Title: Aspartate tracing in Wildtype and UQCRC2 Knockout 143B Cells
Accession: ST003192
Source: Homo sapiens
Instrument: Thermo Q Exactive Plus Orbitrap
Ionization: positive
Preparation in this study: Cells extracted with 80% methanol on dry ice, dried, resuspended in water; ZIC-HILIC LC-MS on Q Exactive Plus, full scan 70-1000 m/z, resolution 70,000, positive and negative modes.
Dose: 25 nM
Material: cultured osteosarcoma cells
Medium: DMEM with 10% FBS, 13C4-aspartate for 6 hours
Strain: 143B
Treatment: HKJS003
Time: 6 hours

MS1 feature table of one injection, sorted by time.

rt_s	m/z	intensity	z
514	240.143	9.3e4	-
514	284.170	8.8e4	-
514	115.964	8.3e4	-
514	180.067	8.2e4	-
516	346.046	2.6e5	-
516	87.044	1.9e5	-
516	333.176	1.7e5	-
516	134.045	1.6e5	-
516	82.014	1.6e5	-
516	224.128	1.5e5	-
516	96.045	1.3e5	-
516	142.123	1.3e5	-
516	227.113	1.3e5	-
516	148.004	1.2e5	-
516	112.087	1.1e5	-
516	233.076	9.2e4	-
516	139.050	8.3e4	-
516	200.200	7.5e4	-
516	117.066	6.9e4	-
517	519.179	2.7e5	-
517	615.173	2.4e5	-
517	298.096	1.5e5	-
517	72.045	1.1e5	-
517	297.242	1.1e5	-
517	161.096	9.3e4	-
519	741.184	1.1e5	-
519	313.107	7.5e4	-
519	128.107	7.3e4	-
520	616.172	2.1e5	-
520	76.022	9.3e4	-
521	291.064	2.0e5	-
521	492.158	1.7e5	-
521	156.138	1.2e5	-
523	77.022	1.0e5	-
523	142.032	1.0e5	-
524	184.032	1.9e5	-
524	186.073	1.7e5	-
524	132.089	1.0e5	-
527	91.784	2.3e5	-
529	156.042	2.1e5	-
